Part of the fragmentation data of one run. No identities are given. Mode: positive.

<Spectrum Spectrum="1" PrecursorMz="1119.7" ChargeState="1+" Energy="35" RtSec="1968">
<mass_to_charge>631.3 689.2 758.7 796.6 829.5 989.9 1041.5 1083.7 1092.9</mass_to_charge>
<y>60 33 17 100 98 27 91 12 34</y>
</Spectrum>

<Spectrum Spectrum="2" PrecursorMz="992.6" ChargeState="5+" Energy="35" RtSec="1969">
<mass_to_charge>764.5 820.8 821.7 1048.3 1064.7 1104.8 1107.2 1145.0 1187.7 1207.0 1207.7 1245.6 1274.0 1376.3</mass_to_charge>
<y>24 21 25 60 18 100 29 54 19 22 22 19 21 37</y>
</Spectrum>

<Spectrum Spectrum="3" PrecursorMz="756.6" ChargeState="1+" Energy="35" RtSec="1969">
<mass_to_charge>266.3 361.5 469.6 478.2 496.5 500.4 537.5 600.4 609.3 628.2 640.3 675.5 722.3 738.4</mass_to_charge>
<y>14 9 25 57 100 65 13 27 11 10 8 21 9 24</y>
</Spectrum>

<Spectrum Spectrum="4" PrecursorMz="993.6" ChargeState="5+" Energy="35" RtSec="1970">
<mass_to_charge>700.6 764.7 944.9 949.8 1048.4 1049.3 1104.8 1105.6 1106.2 1107.8 1189.5 1236.8 1274.7 1377.9</mass_to_charge>
<y>61 59 62 73 62 52 100 65 43 56 44 55 50 52</y>
</Spectrum>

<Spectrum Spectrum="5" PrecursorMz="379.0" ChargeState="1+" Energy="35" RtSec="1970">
<mass_to_charge>310.1 311.0</mass_to_charge>
<y>37 100</y>
</Spectrum>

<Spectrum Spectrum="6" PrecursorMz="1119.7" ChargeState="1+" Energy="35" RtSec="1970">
<mass_to_charge>607.5 614.0 794.3 809.2 830.0 882.7 903.5 1083.2</mass_to_charge>
<y>28 42 40 20 100 59 40 23</y>
</Spectrum>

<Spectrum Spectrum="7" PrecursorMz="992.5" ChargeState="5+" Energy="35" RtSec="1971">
<mass_to_charge>700.5 764.6 821.2 944.8 949.3 1048.3 1064.8 1104.8 1105.7 1107.4 1145.0 1236.0 1274.0 1376.9</mass_to_charge>
<y>28 44 48 56 53 84 45 86 48 100 33 37 56 49</y>
</Spectrum>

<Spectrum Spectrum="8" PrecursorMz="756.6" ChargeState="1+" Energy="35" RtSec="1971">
<mass_to_charge>386.2 476.0 478.4 496.2 500.4 512.2 521.5 573.6 588.3 600.6 601.7 684.3 697.2 709.8</mass_to_charge>
<y>10 11 25 61 100 13 11 12 14 18 10 12 12 28</y>
</Spectrum>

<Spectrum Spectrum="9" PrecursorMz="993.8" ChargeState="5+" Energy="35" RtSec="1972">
<mass_to_charge>700.6 764.7 935.2 945.2 949.3 1048.3 1049.2 1105.0 1105.8 1107.5 1236.8 1274.9 1376.9 1377.9</mass_to_charge>
<y>51 58 44 83 50 57 84 100 99 57 43 66 59 57</y>
</Spectrum>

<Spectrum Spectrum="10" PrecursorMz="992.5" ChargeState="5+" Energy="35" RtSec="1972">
<mass_to_charge>667.2 710.5 734.4 792.0 810.4 829.4 934.3 1048.1 1104.6 1207.2 1235.6 1389.6 1484.4 1652.5</mass_to_charge>
<y>6 12 20 13 52 100 21 19 86 44 22 12 66 9</y>
</Spectrum>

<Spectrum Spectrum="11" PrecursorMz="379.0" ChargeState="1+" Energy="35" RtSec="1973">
<mass_to_charge>310.0 311.0</mass_to_charge>
<y>31 100</y>
</Spectrum>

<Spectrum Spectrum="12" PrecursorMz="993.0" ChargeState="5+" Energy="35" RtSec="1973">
<mass_to_charge>699.4 764.7 821.0 849.9 892.8 944.9 949.4 1048.2 1065.0 1107.1 1114.3 1187.6 1207.2 1376.3</mass_to_charge>
<y>30 44 36 30 27 100 63 93 33 91 47 34 38 49</y>
</Spectrum>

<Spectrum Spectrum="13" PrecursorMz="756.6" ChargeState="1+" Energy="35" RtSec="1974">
<mass_to_charge>362.4 389.2 396.3 478.4 496.0 496.6 500.2 534.3 573.6 600.6 615.0 692.3 697.2 710.1</mass_to_charge>
<y>11 18 7 29 29 18 100 10 33 36 10 29 11 83</y>
</Spectrum>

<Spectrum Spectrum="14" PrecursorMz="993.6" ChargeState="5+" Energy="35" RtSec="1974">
<mass_to_charge>700.6 756.1 764.6 821.6 918.3 945.3 949.3 1048.6 1065.3 1104.9 1105.8 1107.8 1236.9 1275.0</mass_to_charge>
<y>42 38 59 42 50 54 41 100 43 99 100 74 53 41</y>
</Spectrum>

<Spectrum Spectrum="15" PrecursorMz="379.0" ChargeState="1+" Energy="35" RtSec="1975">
<mass_to_charge>310.0 311.0</mass_to_charge>
<y>32 100</y>
</Spectrum>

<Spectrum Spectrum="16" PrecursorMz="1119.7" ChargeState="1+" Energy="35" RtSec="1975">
<mass_to_charge>558.4 759.4 795.7 821.2 828.0 939.6 957.2 972.3</mass_to_charge>
<y>33 35 23 17 39 64 100 45</y>
</Spectrum>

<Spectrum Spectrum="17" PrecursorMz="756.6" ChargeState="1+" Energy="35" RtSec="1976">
<mass_to_charge>418.3 478.5 488.2 496.4 500.2 518.2 562.3 573.7 580.1 594.1 600.7 617.4 683.1 710.4</mass_to_charge>
<y>23 21 31 100 88 36 19 29 27 18 22 15 33 24</y>
</Spectrum>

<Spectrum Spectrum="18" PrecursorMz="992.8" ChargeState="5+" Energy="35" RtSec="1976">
<mass_to_charge>701.2 755.9 764.6 821.1 830.7 944.6 1048.8 1104.7 1107.5 1114.4 1144.6 1189.0 1274.7 1376.7</mass_to_charge>
<y>29 29 45 33 31 71 31 100 46 23 43 32 24 67</y>
</Spectrum>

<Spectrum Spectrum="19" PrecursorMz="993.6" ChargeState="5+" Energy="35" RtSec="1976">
<mass_to_charge>764.6 821.3 945.0 949.3 1049.0 1064.8 1104.9 1105.8 1107.7 1145.3 1236.3 1274.0 1274.9 1377.4</mass_to_charge>
<y>39 38 61 46 100 34 76 76 62 38 51 32 45 50</y>
</Spectrum>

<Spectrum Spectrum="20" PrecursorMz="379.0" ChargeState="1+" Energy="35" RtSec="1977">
<mass_to_charge>310.0 311.0</mass_to_charge>
<y>31 100</y>
</Spectrum>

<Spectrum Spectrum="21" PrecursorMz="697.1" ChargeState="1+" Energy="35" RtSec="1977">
<mass_to_charge>260.0 330.0 345.1 353.0</mass_to_charge>
<y>8 17 100 9</y>
</Spectrum>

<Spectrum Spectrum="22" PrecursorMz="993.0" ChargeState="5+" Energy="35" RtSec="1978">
<mass_to_charge>700.8 821.1 912.0 918.1 944.6 1048.4 1064.8 1104.8 1107.4 1187.6 1189.3 1235.6 1274.1 1376.4</mass_to_charge>
<y>34 79 38 35 62 96 62 100 91 35 57 49 73 37</y>
</Spectrum>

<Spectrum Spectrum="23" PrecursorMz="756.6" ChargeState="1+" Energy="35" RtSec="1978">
<mass_to_charge>346.1 362.3 478.4 496.2 500.2 504.3 520.3 601.3 649.5 709.9 738.0 739.6</mass_to_charge>
<y>33 16 100 71 60 21 10 64 19 33 16 32</y>
</Spectrum>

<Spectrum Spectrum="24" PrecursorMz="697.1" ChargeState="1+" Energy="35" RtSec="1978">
<mass_to_charge>260.1 330.2 345.0 353.0</mass_to_charge>
<y>9 15 100 7</y>
</Spectrum>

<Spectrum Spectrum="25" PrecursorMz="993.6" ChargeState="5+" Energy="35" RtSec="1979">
<mass_to_charge>764.7 821.3 945.1 949.2 1048.8 1065.8 1104.9 1105.7 1107.9 1236.6 1274.0 1274.9 1376.8 1377.6</mass_to_charge>
<y>58 46 55 45 85 44 100 79 64 35 36 48 36 44</y>
</Spectrum>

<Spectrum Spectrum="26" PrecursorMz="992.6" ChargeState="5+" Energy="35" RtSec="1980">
<mass_to_charge>624.2 764.5 765.2 820.8 918.3 949.4 1048.4 1064.7 1065.6 1104.8 1105.7 1107.4 1150.4 1207.6</mass_to_charge>
<y>17 32 19 33 18 57 33 18 23 100 23 67 17 21</y>
</Spectrum>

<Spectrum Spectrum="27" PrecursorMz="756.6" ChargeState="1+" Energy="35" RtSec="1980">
<mass_to_charge>362.0 496.3 500.3 594.4 601.0 614.1 628.5 666.0 695.2 698.0 710.2 714.1 722.3 738.3</mass_to_charge>
<y>13 61 99 12 32 30 24 15 100 68 14 27 27 28</y>
</Spectrum>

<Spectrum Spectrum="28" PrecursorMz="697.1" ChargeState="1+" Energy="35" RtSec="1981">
<mass_to_charge>260.1 330.1 345.2 353.0</mass_to_charge>
<y>8 16 100 9</y>
</Spectrum>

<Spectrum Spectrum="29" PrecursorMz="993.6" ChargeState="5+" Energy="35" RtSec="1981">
<mass_to_charge>700.6 764.6 821.6 945.5 949.2 1048.4 1049.2 1064.9 1104.9 1105.8 1107.6 1236.4 1274.6 1377.4</mass_to_charge>
<y>61 73 42 49 69 85 67 53 94 100 79 52 74 79</y>
</Spectrum>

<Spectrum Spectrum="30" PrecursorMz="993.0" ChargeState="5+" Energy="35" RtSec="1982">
<mass_to_charge>699.0 700.4 755.6 764.6 820.9 944.7 949.4 1048.3 1104.5 1107.3 1187.6 1235.9 1274.2 1376.5</mass_to_charge>
<y>52 70 32 37 31 47 37 100 38 61 76 74 31 57</y>
</Spectrum>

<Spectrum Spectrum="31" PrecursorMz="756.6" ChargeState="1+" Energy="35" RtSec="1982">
<mass_to_charge>283.5 478.4 494.3 496.4 500.5 518.0 571.4 573.3 575.8 590.0 601.4 725.3 741.8</mass_to_charge>
<y>10 41 19 100 87 8 19 25 22 24 39 29 12</y>
</Spectrum>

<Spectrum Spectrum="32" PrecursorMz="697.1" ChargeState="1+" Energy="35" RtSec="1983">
<mass_to_charge>260.1 330.1 345.1 353.0</mass_to_charge>
<y>9 17 100 10</y>
</Spectrum>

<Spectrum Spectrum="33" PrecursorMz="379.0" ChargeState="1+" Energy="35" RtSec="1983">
<mass_to_charge>310.0 311.0</mass_to_charge>
<y>30 100</y>
</Spectrum>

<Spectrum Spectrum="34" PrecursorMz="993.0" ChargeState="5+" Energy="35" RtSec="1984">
<mass_to_charge>700.6 764.5 821.1 849.4 892.8 934.5 949.6 1048.4 1104.7 1105.6 1107.3 1145.0 1274.1 1376.3</mass_to_charge>
<y>55 39 63 33 84 41 30 55 100 48 47 28 61 31</y>
</Spectrum>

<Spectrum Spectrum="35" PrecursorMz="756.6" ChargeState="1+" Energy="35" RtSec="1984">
<mass_to_charge>314.0 478.0 496.4 500.5 570.4 573.5 593.1 600.5 601.3 644.4 691.4 719.9 720.5 739.4</mass_to_charge>
<y>12 31 100 25 13 26 13 39 52 17 14 20 65 27</y>
</Spectrum>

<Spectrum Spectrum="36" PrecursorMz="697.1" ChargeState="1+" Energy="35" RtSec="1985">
<mass_to_charge>260.1 330.2 345.1 353.1 516.3</mass_to_charge>
<y>9 17 100 11 3</y>
</Spectrum>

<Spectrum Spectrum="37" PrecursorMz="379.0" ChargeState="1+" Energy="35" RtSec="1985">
<mass_to_charge>310.0 311.0</mass_to_charge>
<y>30 100</y>
</Spectrum>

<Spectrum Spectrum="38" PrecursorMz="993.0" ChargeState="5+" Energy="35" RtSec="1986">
<mass_to_charge>755.6 764.9 892.8 911.6 934.5 944.8 949.1 1049.1 1064.9 1105.0 1145.2 1189.3 1235.8 1273.9</mass_to_charge>
<y>36 59 39 34 36 32 76 45 59 100 32 35 48 35</y>
</Spectrum>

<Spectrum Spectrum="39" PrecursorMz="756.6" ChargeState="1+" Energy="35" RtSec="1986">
<mass_to_charge>249.3 337.1 478.2 496.3 500.3 509.5 522.9 594.0 600.9 616.5 696.2 702.8 719.0 725.8</mass_to_charge>
<y>14 13 62 77 100 17 16 20 12 20 28 55 19 51</y>
</Spectrum>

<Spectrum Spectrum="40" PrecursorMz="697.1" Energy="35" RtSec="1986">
<mass_to_charge>260.2 330.1 345.1 353.1 516.5</mass_to_charge>
<y>8 16 100 9 3</y>
</Spectrum>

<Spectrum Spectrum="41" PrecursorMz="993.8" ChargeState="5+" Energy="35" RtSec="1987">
<mass_to_charge>700.6 764.7 935.2 945.5 949.4 1048.4 1049.2 1104.9 1105.8 1108.1 1236.8 1275.0 1376.8 1377.9</mass_to_charge>
<y>47 44 38 43 46 49 49 75 100 61 35 41 38 43</y>
</Spectrum>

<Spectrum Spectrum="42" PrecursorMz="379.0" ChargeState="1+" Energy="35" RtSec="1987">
<mass_to_charge>310.0 311.0</mass_to_charge>
<y>39 100</y>
</Spectrum>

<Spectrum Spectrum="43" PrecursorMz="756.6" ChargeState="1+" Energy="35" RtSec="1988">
<mass_to_charge>386.3 478.4 491.4 496.4 500.5 538.0 594.6 600.1 609.3 644.4 682.3 688.7 710.3 712.3</mass_to_charge>
<y>11 32 9 20 100 11 9 35 13 10 12 15 9 19</y>
</Spectrum>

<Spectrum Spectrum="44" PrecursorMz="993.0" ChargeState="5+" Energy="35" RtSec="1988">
<mass_to_charge>700.3 764.5 935.7 972.7 1048.3 1065.0 1104.7 1107.5 1145.1 1182.5 1207.3 1236.1 1274.5 1377.0</mass_to_charge>
<y>25 76 35 24 73 23 100 39 73 21 23 48 58 28</y>
</Spectrum>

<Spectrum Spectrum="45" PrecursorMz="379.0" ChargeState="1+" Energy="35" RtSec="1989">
<mass_to_charge>310.1 311.1</mass_to_charge>
<y>43 100</y>
</Spectrum>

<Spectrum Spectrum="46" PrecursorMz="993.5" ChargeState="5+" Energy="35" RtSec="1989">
<mass_to_charge>700.6 764.8 821.6 945.0 949.3 1048.4 1049.3 1104.8 1105.5 1107.4 1108.0 1189.5 1236.7 1377.4</mass_to_charge>
<y>61 97 62 65 57 95 80 96 100 51 90 51 68 74</y>
</Spectrum>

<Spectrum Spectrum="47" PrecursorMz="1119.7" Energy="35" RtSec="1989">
<mass_to_charge>485.3 614.2 615.1 828.1 831.0 957.6 972.5 1000.3 1073.4 1087.4</mass_to_charge>
<y>9 9 30 8 43 12 8 100 5 7</y>
</Spectrum>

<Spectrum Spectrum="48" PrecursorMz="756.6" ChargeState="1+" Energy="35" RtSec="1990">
<mass_to_charge>419.1 453.1 478.2 488.2 496.3 500.4 573.3 600.4 603.4 609.4 658.4 709.9 738.9 747.7</mass_to_charge>
<y>23 19 78 34 43 46 20 100 20 25 21 35 34 48</y>
</Spectrum>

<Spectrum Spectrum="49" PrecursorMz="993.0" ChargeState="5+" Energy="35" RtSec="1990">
<mass_to_charge>764.8 821.1 849.7 934.9 945.0 949.1 1048.9 1104.5 1107.1 1107.7 1114.1 1274.1 1376.6 1377.3</mass_to_charge>
<y>79 100 49 84 89 86 55 91 72 84 47 62 75 60</y>
</Spectrum>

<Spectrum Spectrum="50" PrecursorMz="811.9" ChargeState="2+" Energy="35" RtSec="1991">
<mass_to_charge>667.0 680.1 680.9 722.6 723.6 736.8 737.5 788.7 789.5 794.2 1164.5 1165.5 1166.5 1223.5</mass_to_charge>
<y>13 18 53 8 21 49 100 17 9 10 7 13 16 7</y>
</Spectrum>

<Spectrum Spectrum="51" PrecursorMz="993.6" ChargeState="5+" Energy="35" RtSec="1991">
<mass_to_charge>700.6 764.6 821.2 918.2 944.9 1048.4 1049.2 1105.0 1105.8 1107.3 1108.1 1236.8 1274.4 1377.5</mass_to_charge>
<y>60 42 42 39 41 54 80 100 69 43 52 50 47 40</y>
</Spectrum>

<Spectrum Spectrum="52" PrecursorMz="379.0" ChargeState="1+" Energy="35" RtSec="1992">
<mass_to_charge>310.0 310.9</mass_to_charge>
<y>31 100</y>
</Spectrum>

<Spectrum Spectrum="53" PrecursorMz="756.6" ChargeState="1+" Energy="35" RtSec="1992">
<mass_to_charge>346.8 424.0 478.3 494.4 496.2 500.3 504.8 588.1 599.0 600.3 601.2 657.6 658.4 711.2</mass_to_charge>
<y>17 12 50 14 31 100 11 20 12 12 9 15 13 15</y>
</Spectrum>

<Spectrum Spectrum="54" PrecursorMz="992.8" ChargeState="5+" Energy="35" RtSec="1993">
<mass_to_charge>700.4 821.1 934.8 944.9 949.3 1047.9 1048.6 1064.8 1105.0 1107.5 1187.8 1235.9 1236.7 1377.3</mass_to_charge>
<y>33 28 32 50 63 33 48 30 100 43 36 29 31 36</y>
</Spectrum>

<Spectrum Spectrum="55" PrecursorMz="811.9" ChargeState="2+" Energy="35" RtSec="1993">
<mass_to_charge>666.6 680.1 680.9 723.5 736.6 737.3 738.0 788.8 789.4 794.1 1164.6 1165.7 1166.7 1223.7</mass_to_charge>
<y>22 29 53 18 36 100 23 22 9 14 7 10 13 10</y>
</Spectrum>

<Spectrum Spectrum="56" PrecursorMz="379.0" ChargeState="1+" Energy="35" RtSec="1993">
<mass_to_charge>310.0 311.0</mass_to_charge>
<y>31 100</y>
</Spectrum>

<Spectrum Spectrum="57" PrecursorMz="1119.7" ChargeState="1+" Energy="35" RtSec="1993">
<mass_to_charge>511.5 619.3 630.6 917.5 956.0 957.7 1056.3 1073.6 1090.4 1101.8</mass_to_charge>
<y>36 29 25 100 68 98 54 46 83 16</y>
</Spectrum>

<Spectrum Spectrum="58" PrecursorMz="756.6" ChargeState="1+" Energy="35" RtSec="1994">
<mass_to_charge>478.4 492.2 496.4 500.4 573.5 599.7 600.5 601.7 602.7 710.3 728.4 736.1 738.4 747.3</mass_to_charge>
<y>41 16 32 100 12 30 45 10 8 9 18 42 16 25</y>
</Spectrum>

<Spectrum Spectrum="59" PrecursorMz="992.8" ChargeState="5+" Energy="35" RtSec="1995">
<mass_to_charge>700.6 764.6 821.2 917.9 944.9 949.1 1048.4 1104.9 1105.5 1107.6 1145.6 1236.0 1274.0 1376.6</mass_to_charge>
<y>44 73 69 37 49 38 100 67 57 61 37 46 42 52</y>
</Spectrum>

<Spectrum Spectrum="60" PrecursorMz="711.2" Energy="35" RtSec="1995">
<mass_to_charge>260.1 344.0 353.0 359.1</mass_to_charge>
<y>4 12 7 100</y>
</Spectrum>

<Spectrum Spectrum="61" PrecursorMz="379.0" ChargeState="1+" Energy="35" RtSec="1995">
<mass_to_charge>310.0 310.9</mass_to_charge>
<y>34 100</y>
</Spectrum>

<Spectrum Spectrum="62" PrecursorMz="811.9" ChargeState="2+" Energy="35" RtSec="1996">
<mass_to_charge>667.0 680.2 680.8 681.5 722.9 723.5 728.6 736.9 737.5 789.0 794.1 1165.6 1166.6 1223.6</mass_to_charge>
<y>17 28 45 12 10 15 9 85 100 28 15 13 18 9</y>
</Spectrum>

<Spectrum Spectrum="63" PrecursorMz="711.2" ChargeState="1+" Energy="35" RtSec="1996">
<mass_to_charge>260.0 344.1 353.1 359.1</mass_to_charge>
<y>4 12 9 100</y>
</Spectrum>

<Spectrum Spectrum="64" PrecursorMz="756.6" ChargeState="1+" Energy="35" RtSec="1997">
<mass_to_charge>404.1 478.2 496.3 500.4 571.4 600.1 601.5 613.7 615.9 655.8 666.9 700.5 709.9 736.2</mass_to_charge>
<y>15 40 100 71 14 27 22 13 24 12 43 23 20 35</y>
</Spectrum>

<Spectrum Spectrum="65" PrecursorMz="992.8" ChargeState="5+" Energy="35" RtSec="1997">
<mass_to_charge>700.6 764.2 820.9 830.2 934.9 945.3 949.9 1048.8 1107.4 1145.1 1187.9 1273.9 1274.5 1376.5</mass_to_charge>
<y>41 51 96 59 63 47 50 58 100 42 52 61 44 84</y>
</Spectrum>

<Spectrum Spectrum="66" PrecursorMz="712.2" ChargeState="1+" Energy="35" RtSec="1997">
<mass_to_charge>260.1 261.1 344.1 345.0 353.0 354.1 359.1 360.1</mass_to_charge>
<y>5 4 12 10 9 7 100 97</y>
</Spectrum>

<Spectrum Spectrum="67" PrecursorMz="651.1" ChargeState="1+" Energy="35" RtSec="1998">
<mass_to_charge>314.2 329.1</mass_to_charge>
<y>12 100</y>
</Spectrum>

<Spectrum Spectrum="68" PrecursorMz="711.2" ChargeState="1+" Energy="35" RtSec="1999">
<mass_to_charge>260.1 344.1 353.0 359.1</mass_to_charge>
<y>4 11 8 100</y>
</Spectrum>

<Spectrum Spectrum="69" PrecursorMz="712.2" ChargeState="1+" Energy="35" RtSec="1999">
<mass_to_charge>260.1 261.2 344.0 345.1 353.1 354.1 359.1 360.1</mass_to_charge>
<y>6 3 15 13 9 7 97 100</y>
</Spectrum>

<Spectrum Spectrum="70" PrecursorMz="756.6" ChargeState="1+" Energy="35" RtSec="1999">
<mass_to_charge>397.1 478.4 496.6 500.5 580.0 584.5 600.4 601.4 615.5 627.9 675.4 712.3 736.1 737.1</mass_to_charge>
<y>26 31 72 78 78 20 29 37 52 46 79 47 100 39</y>
</Spectrum>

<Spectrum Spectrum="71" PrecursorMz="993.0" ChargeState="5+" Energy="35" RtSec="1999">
<mass_to_charge>700.6 892.8 944.7 949.0 949.7 1048.3 1065.3 1104.4 1105.2 1107.4 1236.0 1274.0 1376.6 1377.3</mass_to_charge>
<y>36 30 35 34 43 75 34 34 100 41 30 50 49 34</y>
</Spectrum>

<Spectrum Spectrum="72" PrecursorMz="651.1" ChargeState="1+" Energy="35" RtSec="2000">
<mass_to_charge>314.0 329.1</mass_to_charge>
<y>12 100</y>
</Spectrum>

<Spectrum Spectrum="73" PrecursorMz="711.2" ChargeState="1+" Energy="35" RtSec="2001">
<mass_to_charge>260.2 344.1 353.1 359.1</mass_to_charge>
<y>3 12 9 100</y>
</Spectrum>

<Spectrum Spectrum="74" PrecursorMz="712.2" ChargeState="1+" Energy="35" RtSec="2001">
<mass_to_charge>260.1 261.2 344.0 345.1 353.0 354.1 359.1 360.1</mass_to_charge>
<y>4 3 16 10 9 8 100 94</y>
</Spectrum>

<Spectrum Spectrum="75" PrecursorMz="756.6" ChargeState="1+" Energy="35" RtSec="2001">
<mass_to_charge>452.5 478.2 496.2 500.4 616.3 625.2 656.3 672.0 697.3 697.9 709.7 736.0 738.9 739.6</mass_to_charge>
<y>20 22 81 100 19 16 9 11 9 11 12 69 14 14</y>
</Spectrum>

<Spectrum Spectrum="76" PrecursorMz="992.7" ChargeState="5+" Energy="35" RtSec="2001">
<mass_to_charge>700.9 737.1 764.3 821.7 944.9 949.5 1048.2 1104.8 1107.4 1144.9 1182.5 1189.2 1274.0 1376.6</mass_to_charge>
<y>35 38 44 34 46 80 65 100 64 51 52 49 39 73</y>
</Spectrum>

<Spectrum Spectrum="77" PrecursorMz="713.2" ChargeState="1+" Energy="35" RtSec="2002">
<mass_to_charge>260.2 344.1 345.1 346.0 353.1 354.0 355.1 359.1 360.1 361.1</mass_to_charge>
<y>7 14 13 10 9 8 7 94 100 99</y>
</Spectrum>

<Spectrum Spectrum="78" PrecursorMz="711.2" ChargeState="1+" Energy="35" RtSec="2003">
<mass_to_charge>260.0 344.1 353.0 359.1</mass_to_charge>
<y>4 13 9 100</y>
</Spectrum>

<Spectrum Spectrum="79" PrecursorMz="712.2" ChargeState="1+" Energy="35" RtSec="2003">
<mass_to_charge>260.1 261.2 344.0 345.1 353.0 354.1 359.1 360.1</mass_to_charge>
<y>5 4 16 10 11 9 100 100</y>
</Spectrum>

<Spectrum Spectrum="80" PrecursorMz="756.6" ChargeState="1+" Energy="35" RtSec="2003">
<mass_to_charge>400.2 477.7 478.5 496.4 500.3 525.9 573.3 579.6 580.2 600.5 726.1 736.2 738.2 740.8</mass_to_charge>
<y>26 43 29 99 100 11 26 12 18 29 9 22 24 20</y>
</Spectrum>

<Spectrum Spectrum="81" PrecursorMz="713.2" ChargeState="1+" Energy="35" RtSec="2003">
<mass_to_charge>260.1 261.1 344.1 345.1 346.0 353.1 354.0 355.0 359.1 360.1 361.1</mass_to_charge>
<y>8 5 11 11 10 7 7 6 100 99 90</y>
</Spectrum>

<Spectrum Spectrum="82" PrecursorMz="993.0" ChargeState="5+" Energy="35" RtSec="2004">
<mass_to_charge>764.5 892.7 918.1 944.7 949.4 1048.4 1104.9 1105.5 1107.0 1145.0 1236.0 1274.0 1274.7 1376.9</mass_to_charge>
<y>45 30 30 27 28 75 100 35 34 32 30 50 27 61</y>
</Spectrum>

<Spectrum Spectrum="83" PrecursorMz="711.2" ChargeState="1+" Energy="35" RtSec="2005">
<mass_to_charge>260.1 344.1 353.0 359.1</mass_to_charge>
<y>4 11 8 100</y>
</Spectrum>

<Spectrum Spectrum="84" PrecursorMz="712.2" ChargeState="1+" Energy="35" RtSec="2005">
<mass_to_charge>260.2 344.1 345.1 353.0 354.1 359.1 360.1</mass_to_charge>
<y>4 12 11 11 8 100 100</y>
</Spectrum>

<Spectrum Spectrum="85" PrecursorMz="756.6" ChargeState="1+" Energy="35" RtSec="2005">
<mass_to_charge>270.7 344.9 478.3 494.3 496.3 500.2 573.6 600.6 609.5 615.5 645.1 675.3 736.4 738.3</mass_to_charge>
<y>24 27 46 27 100 66 76 40 45 19 26 22 72 14</y>
</Spectrum>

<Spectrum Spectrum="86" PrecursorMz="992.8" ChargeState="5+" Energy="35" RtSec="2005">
<mass_to_charge>700.7 764.7 821.1 949.2 1048.0 1048.6 1105.0 1105.7 1107.2 1145.0 1236.1 1274.1 1376.5 1377.4</mass_to_charge>
<y>44 56 68 80 50 65 100 48 68 76 46 77 65 52</y>
</Spectrum>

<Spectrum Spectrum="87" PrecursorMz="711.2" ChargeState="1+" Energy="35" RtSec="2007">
<mass_to_charge>260.1 344.2 353.0 359.1</mass_to_charge>
<y>4 10 9 100</y>
</Spectrum>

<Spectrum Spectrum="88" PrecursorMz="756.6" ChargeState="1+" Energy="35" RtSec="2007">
<mass_to_charge>366.1 378.1 496.2 500.1 502.6 519.2 570.1 601.2 609.3 615.6 681.9 700.0 710.1 736.4</mass_to_charge>
<y>20 19 73 100 22 15 32 42 90 40 35 50 35 94</y>
</Spectrum>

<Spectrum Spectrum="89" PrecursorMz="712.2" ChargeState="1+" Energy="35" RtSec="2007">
<mass_to_charge>260.2 261.2 344.1 345.1 353.0 354.0 359.1 360.1 599.4</mass_to_charge>
<y>5 3 14 11 10 7 95 100 3</y>
</Spectrum>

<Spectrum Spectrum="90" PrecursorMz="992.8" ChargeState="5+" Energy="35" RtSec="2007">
<mass_to_charge>700.8 764.8 911.9 949.4 1048.2 1049.0 1064.7 1104.9 1107.5 1207.8 1235.9 1273.9 1274.9 1376.6</mass_to_charge>
<y>49 65 41 49 39 39 39 100 69 50 32 40 43 46</y>
</Spectrum>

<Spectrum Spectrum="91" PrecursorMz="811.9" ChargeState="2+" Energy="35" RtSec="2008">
<mass_to_charge>666.1 666.9 680.1 680.9 722.8 723.6 736.7 737.4 788.8 793.8 794.5 1165.6 1166.6 1223.5</mass_to_charge>
<y>6 15 26 46 6 15 38 100 15 6 7 14 13 6</y>
</Spectrum>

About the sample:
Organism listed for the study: Spinacia oleracea
Acquired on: LTQ-FT (Thermo Fisher Scientific)
Sample: organism: Spinacia oleracea; tissue: leaf; cultivar: Wasesaradaakari
Study: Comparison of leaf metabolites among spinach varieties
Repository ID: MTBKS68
